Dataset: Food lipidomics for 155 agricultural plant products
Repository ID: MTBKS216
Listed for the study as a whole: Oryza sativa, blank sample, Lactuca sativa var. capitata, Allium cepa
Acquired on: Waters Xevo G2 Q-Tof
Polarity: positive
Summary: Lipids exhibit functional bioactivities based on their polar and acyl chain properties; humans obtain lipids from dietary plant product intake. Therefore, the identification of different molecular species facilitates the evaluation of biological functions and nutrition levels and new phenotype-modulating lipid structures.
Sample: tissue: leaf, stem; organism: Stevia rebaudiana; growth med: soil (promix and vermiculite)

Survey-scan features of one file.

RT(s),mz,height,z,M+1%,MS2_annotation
218,1523.023,1.4e4,-,-,
218,1525.032,4.8e3,-,-,
218,1509.021,3.0e3,-,-,
220,732.557,1.2e5,1,48,C40H77NO10 [M+H]+
220,726.502,1.5e4,-,-,
220,740.518,6.1e3,1,48,
220,1477.049,5.2e3,-,-,
220,597.487,3.8e3,-,-,
222,956.624,1.4e5,1,55,
222,551.422,9.5e4,1,44,
222,852.553,7.1e4,1,51,PI 34:2; C43H79O13P [M+NH4]+
222,835.529,6.2e4,-,-,
222,836.537,5.4e4,1,40,
222,575.500,5.1e4,1,39,
222,568.424,2.2e4,-,-,
222,766.540,1.4e4,-,-,
224,429.372,4.9e4,-,-,
224,754.533,1.4e4,1,10,
224,790.550,3.1e3,-,-,
224,431.379,2.9e3,-,-,
226,792.557,2.6e6,1,49,
226,613.480,3.1e5,1,42,C39H64O5 [M+H]+
226,1567.080,2.2e5,1,96,
226,775.532,3.3e4,1,47,
226,335.258,2.9e4,1,26,
226,595.469,1.9e4,-,-,
226,757.521,1.3e4,-,-,
226,337.272,6.2e3,-,-,
226,758.497,2.1e3,-,-,
228,764.539,5.6e4,1,43,
228,747.512,2.9e4,1,45,
228,812.550,1.9e4,-,-,
228,833.582,1.3e4,-,-,
228,1529.067,2.7e3,-,-,
230,780.548,3.0e5,1,49,
230,739.507,2.7e4,-,-,
230,730.531,7.7e3,-,-,
230,702.502,7.5e3,-,-,
230,743.536,6.6e3,-,-,
230,835.595,2.0e3,-,-,
233,932.624,4.6e5,1,53,
233,768.555,4.3e4,1,50,
233,429.371,2.4e4,-,-,
233,549.485,1.6e4,-,-,
233,728.518,1.0e4,1,47,
233,721.499,8.3e3,-,-,
233,839.562,4.8e3,-,-,
233,599.502,2.5e3,-,-,
235,807.571,3.3e3,-,-,
235,445.365,2.9e3,-,-,
235,808.557,2.7e3,-,-,
235,1468.055,2.4e3,-,-,
237,756.548,8.8e5,1,45,C42H78NO8P [M+H]+
237,551.499,2.3e4,-,-,
237,1512.092,1.6e4,-,-,
237,723.515,1.2e4,-,-,
237,1503.049,3.0e3,-,-,
237,1537.085,2.1e3,-,-,
239,794.572,4.7e5,1,50,
239,714.502,1.1e5,1,46,PE 34:3; C39H72NO8P [M+H]+
239,615.494,6.5e4,-,-,
239,1538.101,1.1e4,1,107,
239,1471.054,9.6e3,1,35,
239,1491.042,8.6e3,1,120,
239,777.546,6.7e3,-,-,
239,1561.113,5.3e3,-,-,
239,1535.093,4.8e3,-,-,
239,1464.029,2.0e3,-,-,
239,1519.069,1.9e3,-,-,
241,782.564,7.3e5,1,48,
241,740.518,1.8e5,1,48,PE 36:4; C41H74NO8P [M+H]+
241,766.556,4.7e4,1,46,
241,577.516,4.6e4,1,42,
241,744.549,2.8e4,1,44,
241,749.528,2.6e4,1,46,
241,704.518,2.1e4,1,37,
241,1469.049,1.0e4,-,-,
241,1531.090,9.4e3,1,77,
241,1480.033,7.4e3,-,-,
241,1564.118,7.3e3,1,85,
241,1443.033,5.2e3,-,-,
241,1517.055,5.0e3,-,-,
241,687.492,5.0e3,1,30,
241,1505.075,4.9e3,1,78,
241,1454.029,4.2e3,1,112,
243,934.641,1.2e5,1,56,
243,1489.063,2.3e3,-,-,
246,733.554,1.1e4,-,-,
246,730.536,4.4e3,-,-,
246,322.266,2.7e3,-,-,
246,690.504,2.1e3,1,30,
248,808.583,1.6e4,1,48,
248,732.552,1.4e4,-,-,
248,840.590,4.7e3,-,-,
250,770.573,1.8e5,-,-,
250,1516.130,5.9e4,1,87,
250,772.580,2.3e4,1,20,
250,1540.116,6.0e3,-,-,
250,1541.138,5.4e3,-,-,
250,816.620,5.3e3,1,53,
